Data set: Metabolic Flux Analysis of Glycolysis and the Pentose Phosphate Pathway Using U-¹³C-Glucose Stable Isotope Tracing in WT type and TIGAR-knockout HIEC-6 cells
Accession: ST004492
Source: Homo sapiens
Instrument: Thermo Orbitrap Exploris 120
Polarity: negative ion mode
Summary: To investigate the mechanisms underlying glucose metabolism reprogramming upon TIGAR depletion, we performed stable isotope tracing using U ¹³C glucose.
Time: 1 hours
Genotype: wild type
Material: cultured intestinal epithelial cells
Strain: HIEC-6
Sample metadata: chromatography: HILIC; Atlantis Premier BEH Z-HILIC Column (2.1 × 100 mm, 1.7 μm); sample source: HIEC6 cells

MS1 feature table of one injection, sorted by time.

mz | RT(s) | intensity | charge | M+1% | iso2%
192.856 | 94 | 2.0e5 | - | - | -
171.885 | 94 | 1.6e6 | - | - | -
217.878 | 94 | 1.0e6 | - | - | -
216.880 | 94 | 3.9e5 | - | - | -
161.914 | 95 | 1.6e6 | - | - | -
200.908 | 95 | 5.6e5 | - | - | -
116.929 | 95 | 1.8e6 | - | - | -
231.944 | 95 | 1.3e6 | - | - | -
401.899 | 95 | 1.1e6 | - | - | -
486.876 | 95 | 9.7e5 | - | - | -
245.886 | 95 | 5.0e5 | - | - | -
417.873 | 95 | 4.5e5 | - | - | -
603.802 | 95 | 2.8e5 | - | - | -
842.760 | 95 | 2.7e5 | - | - | -
286.884 | 95 | 2.3e5 | - | - | -
741.809 | 95 | 2.2e5 | - | - | -
241.923 | 95 | 2.1e5 | - | - | -
480.859 | 95 | 1.7e5 | - | - | -
571.854 | 96 | 6.6e5 | - | - | -
656.832 | 96 | 4.3e5 | - | - | -
117.929 | 96 | 2.7e5 | - | - | -
162.914 | 96 | 2.6e5 | - | - | -
154.916 | 96 | 1.8e5 | - | - | -
201.071 | 96 | 1.0e6 | 1 | 17 | 16
115.921 | 96 | 8.4e5 | - | - | -
316.921 | 96 | 6.5e5 | - | - | -
672.805 | 96 | 5.6e5 | - | - | -
371.861 | 96 | 4.0e5 | - | - | -
541.817 | 96 | 2.5e5 | - | - | -
151.913 | 96 | 2.3e5 | - | - | -
336.974 | 96 | 2.1e5 | - | - | -
210.946 | 96 | 1.8e5 | - | - | -
224.871 | 96 | 1.7e5 | - | - | -
201.906 | 96 | 8.8e5 | - | - | -
502.850 | 96 | 6.7e5 | - | - | -
334.978 | 96 | 6.3e5 | - | - | -
587.828 | 96 | 5.8e5 | - | - | -
245.887 | 96 | 4.5e5 | - | - | -
757.783 | 96 | 3.0e5 | - | - | -
518.824 | 96 | 2.6e5 | - | - | -
626.794 | 96 | 1.7e5 | - | - | -
200.909 | 97 | 1.2e6 | - | - | -
456.839 | 97 | 3.5e5 | - | - | -
557.791 | 97 | 2.4e5 | - | - | -
688.780 | 97 | 2.1e5 | - | - | -
250.145 | 97 | 2.1e5 | - | - | -
323.813 | 97 | 1.9e5 | - | - | -
73.029 | 97 | 3.8e5 | - | - | -
120.032 | 97 | 2.7e5 | - | - | -
212.075 | 97 | 2.2e5 | - | - | -
168.989 | 97 | 1.3e6 | - | - | -
235.844 | 97 | 3.6e5 | - | - | -
773.757 | 97 | 2.6e5 | - | - | -
191.984 | 97 | 2.2e5 | - | - | -
241.217 | 97 | 2.0e5 | - | - | -
642.768 | 97 | 1.8e5 | - | - | -
472.813 | 97 | 1.9e5 | - | - | -
240.925 | 98 | 2.7e5 | - | - | -
217.878 | 98 | 1.1e6 | - | - | -
216.880 | 98 | 5.1e5 | - | - | -
173.882 | 98 | 5.0e5 | - | - | -
219.875 | 98 | 4.5e5 | - | - | -
125.892 | 98 | 4.0e5 | - | - | -
190.859 | 98 | 3.5e5 | - | - | -
101.061 | 98 | 2.5e5 | - | - | -
146.863 | 98 | 2.4e5 | - | - | -
192.856 | 98 | 2.0e5 | - | - | -
168.989 | 98 | 1.1e6 | - | - | -
144.866 | 98 | 4.0e5 | - | - | -
134.895 | 99 | 1.6e6 | - | - | -
136.892 | 99 | 5.1e5 | - | - | -
143.991 | 99 | 2.4e5 | - | - | -
119.947 | 99 | 2.5e5 | - | - | -
135.895 | 99 | 1.8e5 | - | - | -
159.939 | 99 | 2.6e5 | 1 | 7 | -
119.947 | 100 | 3.0e5 | - | - | -
158.082 | 100 | 1.7e5 | - | - | -
159.939 | 100 | 2.8e5 | 1 | 7 | -
129.019 | 101 | 2.8e5 | - | - | -
168.989 | 101 | 9.2e5 | - | - | -
117.929 | 101 | 5.6e5 | - | - | -
143.991 | 101 | 2.6e5 | - | - | -
172.958 | 101 | 1.8e5 | - | - | -
85.029 | 101 | 3.7e5 | - | - | -
191.984 | 102 | 2.2e5 | - | - | -
234.976 | 102 | 1.4e6 | - | - | -
85.004 | 102 | 2.2e5 | - | - | -
194.906 | 102 | 1.2e6 | - | - | -
190.054 | 102 | 2.2e5 | - | - | -
117.929 | 103 | 5.3e5 | - | - | -
178.051 | 103 | 2.8e5 | - | - | -
85.029 | 103 | 2.3e5 | 1 | 7 | -
229.930 | 104 | 2.5e5 | - | - | -
154.947 | 104 | 2.3e5 | - | - | -
191.984 | 104 | 2.6e5 | - | - | -
143.991 | 104 | 2.9e5 | - | - | -
159.939 | 104 | 2.8e5 | - | - | -
178.051 | 104 | 2.7e5 | - | - | -
158.939 | 105 | 1.0e6 | - | - | -
114.934 | 105 | 2.6e5 | - | - | -
143.991 | 105 | 2.9e5 | - | - | -
271.940 | 106 | 2.5e5 | - | - | -
151.026 | 106 | 3.4e5 | - | - | -
141.017 | 107 | 1.7e6 | - | - | -
191.984 | 107 | 2.7e5 | - | - | -
158.939 | 107 | 1.2e6 | - | - | -
114.949 | 108 | 2.0e5 | - | - | -
191.984 | 108 | 3.0e5 | - | - | -
116.972 | 108 | 2.7e5 | - | - | -
250.951 | 108 | 1.9e5 | - | - | -
151.026 | 109 | 1.2e6 | 1 | 6 | -
143.991 | 109 | 3.3e5 | - | - | -
159.939 | 109 | 3.0e5 | - | - | -
117.929 | 109 | 4.8e5 | - | - | -
191.984 | 109 | 3.1e5 | - | - | -
154.947 | 110 | 2.0e5 | - | - | -
73.029 | 110 | 1.9e5 | - | - | -
101.061 | 110 | 1.9e5 | - | - | -
143.991 | 110 | 3.3e5 | - | - | -
85.004 | 110 | 2.8e5 | - | - | -
170.833 | 111 | 2.4e5 | - | - | -
159.939 | 111 | 3.2e5 | - | - | -
305.023 | 111 | 1.7e5 | - | - | -
186.114 | 112 | 3.9e5 | 1 | 12 | -
191.984 | 112 | 3.3e5 | - | - | -
159.939 | 112 | 3.4e5 | - | - | -
168.989 | 112 | 7.4e5 | - | - | -
201.026 | 113 | 5.7e5 | - | - | -
217.003 | 114 | 1.0e6 | - | - | -
154.947 | 114 | 1.8e5 | - | - | -
192.044 | 114 | 1.8e5 | - | - | -
209.155 | 114 | 2.1e5 | - | - | -
217.003 | 115 | 1.0e6 | - | - | -
134.895 | 116 | 5.5e5 | - | - | -
85.004 | 116 | 2.9e5 | - | - | -
191.984 | 116 | 3.3e5 | - | - | -
117.929 | 116 | 3.9e5 | - | - | -
168.989 | 117 | 6.9e5 | - | - | -
159.939 | 117 | 4.7e5 | - | - | -
142.925 | 117 | 3.9e5 | - | - | -
209.155 | 117 | 2.1e5 | - | - | -
134.895 | 118 | 4.8e5 | - | - | -
267.074 | 118 | 9.7e5 | 1 | 11 | -
168.836 | 118 | 2.5e5 | - | - | -
116.972 | 120 | 3.0e5 | - | - | -
168.836 | 120 | 2.8e5 | - | - | -
134.895 | 121 | 4.0e5 | - | - | -
211.929 | 121 | 2.2e5 | - | - | -
317.977 | 121 | 1.7e5 | - | - | -
143.991 | 121 | 3.3e5 | - | - | -
117.929 | 122 | 3.0e5 | - | - | -
142.925 | 122 | 5.1e5 | - | - | -
217.003 | 122 | 1.1e6 | - | - | -
201.025 | 122 | 5.7e5 | - | - | -
191.984 | 123 | 3.5e5 | - | - | -
243.899 | 123 | 2.3e5 | - | - | -
182.013 | 123 | 1.9e5 | - | - | -
168.836 | 124 | 2.8e5 | - | - | -
216.854 | 124 | 1.8e5 | - | - | -
141.017 | 125 | 1.7e6 | - | - | -
143.991 | 125 | 3.0e5 | - | - | -
211.929 | 125 | 2.1e5 | - | - | -
154.947 | 125 | 1.8e5 | - | - | -
168.836 | 126 | 3.2e5 | - | - | -
194.906 | 126 | 1.0e6 | - | - | -
85.004 | 127 | 3.7e5 | - | - | -
147.045 | 127 | 9.5e5 | - | - | -
117.929 | 127 | 3.7e5 | - | - | -
168.989 | 127 | 6.7e5 | - | - | -
159.939 | 128 | 8.6e5 | 1 | 3 | 37
142.925 | 128 | 6.9e5 | - | - | -
85.004 | 128 | 3.9e5 | - | - | -
168.836 | 128 | 3.1e5 | - | - | -
221.113 | 128 | 4.8e5 | 1 | 9 | -
280.013 | 128 | 6.1e5 | - | - | -
351.133 | 129 | 1.4e6 | 1 | 20 | -
141.017 | 129 | 1.4e6 | - | - | -
340.034 | 129 | 4.9e5 | 1 | 12 | 42
117.929 | 129 | 4.3e5 | - | - | -
100.934 | 129 | 2.4e5 | - | - | -
527.095 | 129 | 2.2e5 | - | - | -
115.921 | 129 | 2.1e5 | - | - | -
341.031 | 129 | 1.0e6 | 1 | 13 | -
249.049 | 129 | 8.3e5 | 1 | 11 | -
146.966 | 129 | 5.8e5 | - | - | -
319.962 | 129 | 3.6e5 | - | - | -
72.009 | 129 | 2.9e5 | - | - | -
551.147 | 129 | 2.5e5 | 1 | 27 | -
433.136 | 129 | 2.1e5 | - | - | -
550.149 | 129 | 1.7e5 | - | - | -
446.089 | 129 | 8.8e5 | 1 | 18 | -
422.045 | 129 | 5.1e5 | 1 | 17 | 33
445.091 | 129 | 4.3e5 | - | - | -
222.030 | 129 | 4.3e5 | 1 | 10 | -
528.092 | 129 | 2.6e5 | 1 | 20 | -
282.008 | 129 | 2.5e5 | - | - | -
316.987 | 129 | 2.1e5 | 1 | 14 | -
204.942 | 129 | 1.9e5 | - | - | -
141.929 | 129 | 1.7e5 | - | - | -
165.075 | 130 | 1.4e6 | 1 | 6 | -
292.943 | 130 | 9.1e5 | 1 | 11 | 65
299.021 | 130 | 2.7e5 | - | - | -
115.040 | 130 | 5.7e5 | 1 | 6 | -
238.913 | 130 | 5.5e5 | - | - | -
114.949 | 130 | 3.0e5 | - | - | -
322.061 | 130 | 2.6e5 | 1 | 19 | -
71.050 | 130 | 1.7e5 | - | - | -
168.989 | 131 | 7.1e5 | 1 | 4 | -
73.029 | 131 | 1.9e5 | - | - | -
191.984 | 131 | 3.8e5 | - | - | -
194.906 | 132 | 1.2e6 | - | - | -
147.045 | 132 | 8.3e5 | - | - | -
304.979 | 132 | 2.9e5 | - | - | -
236.953 | 132 | 1.7e5 | - | - | -
141.017 | 133 | 1.6e6 | - | - | -
144.866 | 133 | 1.9e5 | - | - | -
217.003 | 133 | 1.1e6 | - | - | -
146.966 | 133 | 6.7e5 | - | - | -
201.025 | 133 | 5.3e5 | - | - | -
168.836 | 133 | 3.8e5 | - | - | -
212.090 | 134 | 8.3e5 | - | - | -
165.075 | 134 | 2.3e5 | - | - | -
209.068 | 134 | 1.7e5 | - | - | -
317.148 | 135 | 2.5e5 | 1 | 16 | -
293.043 | 136 | 2.8e5 | - | - | -
153.031 | 136 | 1.9e5 | - | - | -
243.062 | 136 | 5.7e5 | 1 | 11 | -
253.145 | 136 | 2.9e5 | - | - | -
412.105 | 136 | 1.8e5 | - | - | -
448.196 | 136 | 3.0e5 | - | - | -
203.087 | 136 | 2.9e5 | - | - | -
307.047 | 136 | 1.2e6 | 1 | 12 | -
258.958 | 136 | 1.0e6 | 1 | 7 | 72
377.123 | 136 | 7.4e5 | - | - | -
209.155 | 136 | 6.6e5 | 1 | 13 | -
449.194 | 136 | 6.4e5 | 1 | 20 | -
246.028 | 136 | 6.0e5 | 1 | 10 | 35
460.123 | 136 | 4.0e5 | - | - | -
317.102 | 136 | 3.8e5 | 1 | 18 | -
188.046 | 136 | 3.5e5 | - | - | -
531.197 | 136 | 2.8e5 | 1 | 33 | -
247.026 | 136 | 2.0e5 | - | - | -
299.138 | 136 | 2.0e5 | - | - | -
222.982 | 136 | 2.0e5 | - | - | -
381.095 | 136 | 2.0e5 | - | - | -
447.170 | 136 | 1.7e5 | - | - | -
194.906 | 137 | 1.2e6 | - | - | -
354.076 | 137 | 1.0e6 | 1 | 14 | 28
146.966 | 137 | 8.1e5 | - | - | -
215.065 | 137 | 7.4e5 | 1 | 8 | -
117.929 | 137 | 4.4e5 | - | - | -
265.037 | 137 | 3.8e5 | - | - | -
285.977 | 137 | 3.5e5 | - | - | -
85.004 | 137 | 3.5e5 | - | - | -
100.934 | 137 | 3.2e5 | - | - | -
293.175 | 137 | 2.7e5 | 1 | 22 | -
115.921 | 137 | 2.6e5 | - | - | -
379.118 | 137 | 2.6e5 | 1 | 22 | 19
530.199 | 137 | 2.4e5 | - | - | -
213.094 | 137 | 2.1e5 | - | - | -
353.078 | 137 | 2.0e5 | - | - | -
306.049 | 137 | 4.7e5 | 1 | 12 | 44
288.077 | 137 | 3.7e5 | 1 | 13 | -
365.167 | 137 | 2.2e5 | - | - | -
613.200 | 137 | 1.9e5 | - | - | -
459.126 | 137 | 2.3e5 | - | - | -
298.130 | 137 | 2.3e5 | - | - | -
272.099 | 137 | 2.2e5 | - | - | -
168.989 | 137 | 6.8e5 | - | - | -
283.003 | 137 | 3.2e5 | - | - | -
265.148 | 137 | 1.9e5 | - | - | -
542.126 | 137 | 1.8e5 | 1 | 46 | -
142.925 | 138 | 5.3e5 | - | - | -
201.025 | 138 | 4.8e5 | - | - | -
141.017 | 138 | 1.4e6 | - | - | -
134.047 | 138 | 1.7e5 | - | - | -
168.989 | 139 | 5.5e5 | - | - | -
141.017 | 140 | 1.7e6 | - | - | -
191.984 | 140 | 4.0e5 | - | - | -
217.003 | 140 | 1.0e6 | - | - | -
168.836 | 140 | 3.9e5 | - | - | -
143.991 | 140 | 2.4e5 | - | - | -
119.947 | 140 | 1.7e5 | - | - | -
165.837 | 141 | 2.7e5 | - | - | -
85.004 | 141 | 2.9e5 | - | - | -
116.972 | 141 | 2.6e5 | - | - | -
194.906 | 142 | 1.1e6 | - | - | -
168.836 | 142 | 4.6e5 | - | - | -
191.984 | 142 | 3.9e5 | - | - | -
165.837 | 142 | 2.7e5 | - | - | -
168.989 | 142 | 5.6e5 | - | - | -
141.017 | 143 | 1.7e6 | - | - | -
190.859 | 143 | 1.7e5 | - | - | -
194.906 | 143 | 1.1e6 | - | - | -
170.833 | 143 | 7.7e5 | - | - | -
165.837 | 143 | 3.3e5 | - | - | -
242.078 | 143 | 2.7e5 | 1 | 10 | -
143.991 | 143 | 2.3e5 | - | - | -
119.947 | 143 | 2.1e5 | - | - | -
211.929 | 143 | 2.4e5 | 1 | 6 | 39
141.017 | 144 | 1.6e6 | - | - | -
144.866 | 144 | 2.1e5 | - | - | -
146.966 | 144 | 6.3e5 | - | - | -
168.836 | 144 | 5.0e5 | - | - | -
163.840 | 144 | 3.4e5 | - | - | -
146.863 | 144 | 1.7e5 | - | - | -
201.025 | 144 | 5.2e5 | - | - | -
159.939 | 144 | 5.2e5 | - | - | -
191.984 | 145 | 3.8e5 | - | - | -
214.016 | 145 | 2.4e5 | - | - | -
132.012 | 146 | 6.6e5 | - | - | -
166.018 | 146 | 9.1e5 | 1 | 5 | 13
159.939 | 146 | 5.7e5 | - | - | -
168.989 | 146 | 5.5e5 | - | - | -
131.091 | 146 | 6.8e5 | - | - | -
216.990 | 146 | 3.0e5 | - | - | -
125.875 | 147 | 2.0e5 | - | - | -
171.077 | 147 | 3.4e5 | 1 | 11 | -
212.090 | 147 | 1.2e6 | 1 | 8 | -
306.049 | 147 | 3.7e5 | - | - | -
285.089 | 147 | 3.3e5 | - | - | -
288.077 | 147 | 2.6e5 | - | - | -
307.047 | 147 | 9.2e5 | - | - | -
132.012 | 147 | 8.6e5 | 1 | 4 | 6
224.907 | 147 | 5.8e5 | 1 | 6 | 37
239.070 | 147 | 5.4e5 | - | - | -
356.001 | 147 | 3.9e5 | - | - | -
377.123 | 147 | 3.7e5 | - | - | -
94.981 | 147 | 2.8e5 | - | - | -
283.003 | 147 | 2.7e5 | 1 | 9 | 39
460.123 | 147 | 2.0e5 | - | - | -
320.025 | 147 | 1.9e5 | - | - | -
378.121 | 148 | 1.4e6 | 1 | 15 | -
258.958 | 148 | 9.7e5 | 1 | 9 | 70
283.164 | 148 | 7.3e5 | 1 | 16 | -
354.076 | 148 | 6.1e5 | 1 | 13 | 33
136.892 | 148 | 4.9e5 | - | - | -
380.046 | 148 | 4.2e5 | 1 | 11 | -
171.077 | 148 | 3.9e5 | 1 | 10 | -
215.067 | 148 | 3.6e5 | 1 | 11 | -
449.194 | 148 | 3.0e5 | 1 | 14 | -
188.046 | 148 | 2.1e5 | - | - | -
451.118 | 148 | 2.1e5 | 1 | 18 | -
168.989 | 148 | 6.0e5 | - | - | -
117.929 | 148 | 4.6e5 | - | - | -
100.934 | 148 | 3.3e5 | - | - | -
260.883 | 148 | 3.2e5 | - | - | -
285.977 | 148 | 2.9e5 | - | - | -
115.921 | 148 | 2.2e5 | - | - | -
293.175 | 148 | 2.1e5 | 1 | 21 | -
247.026 | 148 | 1.8e5 | - | - | -
194.906 | 148 | 1.3e6 | - | - | -
157.037 | 148 | 5.6e5 | - | - | -
246.028 | 148 | 4.3e5 | 1 | 10 | 34
317.102 | 148 | 2.4e5 | 1 | 19 | 44
265.037 | 149 | 3.3e5 | - | - | -
215.065 | 149 | 2.4e5 | - | - | -
262.880 | 149 | 2.1e5 | - | - | -
222.982 | 149 | 1.8e5 | - | - | -
265.148 | 149 | 1.8e5 | 1 | 21 | -
135.895 | 149 | 1.8e5 | - | - | -
134.895 | 149 | 1.5e6 | - | - | -
356.159 | 149 | 1.9e5 | 1 | 16 | -
131.091 | 149 | 1.1e6 | - | - | -
285.085 | 149 | 3.4e5 | 1 | 19 | -
225.065 | 149 | 2.3e5 | - | - | -
195.906 | 149 | 2.2e5 | - | - | -
159.093 | 149 | 1.9e5 | - | - | -
142.925 | 150 | 3.9e5 | - | - | -
85.004 | 150 | 3.7e5 | - | - | -
136.892 | 150 | 4.3e5 | - | - | -
168.989 | 150 | 5.0e5 | - | - | -
142.925 | 150 | 3.6e5 | - | - | -
141.017 | 151 | 1.5e6 | - | - | -
170.833 | 151 | 8.6e5 | 1 | 6 | 50
159.939 | 151 | 5.5e5 | - | - | -
141.017 | 151 | 1.6e6 | - | - | -
168.836 | 151 | 5.4e5 | - | - | -
174.829 | 151 | 1.9e5 | - | - | -
146.966 | 152 | 6.2e5 | - | - | -
191.984 | 152 | 3.9e5 | - | - | -
143.991 | 152 | 1.8e5 | - | - | -
153.067 | 152 | 2.7e5 | - | - | -
168.989 | 153 | 4.9e5 | 1 | 5 | -
146.966 | 153 | 4.8e5 | - | - | -
256.059 | 153 | 2.3e5 | 1 | 11 | 36
102.020 | 153 | 2.0e5 | - | - | -
115.921 | 153 | 2.2e5 | - | - | -
141.017 | 154 | 1.7e6 | - | - | -
289.131 | 154 | 8.3e5 | 1 | 16 | -
251.097 | 154 | 7.2e5 | 1 | 11 | 5
281.108 | 154 | 7.1e5 | 1 | 13 | 4
100.934 | 154 | 5.7e5 | - | - | -
191.984 | 154 | 4.4e5 | - | - | -
146.046 | 154 | 3.8e5 | 1 | 8 | -
263.097 | 154 | 3.6e5 | 1 | 18 | -
215.067 | 154 | 3.5e5 | 1 | 11 | -
233.087 | 154 | 3.1e5 | 1 | 17 | -
217.109 | 154 | 2.1e5 | - | - | -
147.068 | 154 | 1.7e5 | - | - | -
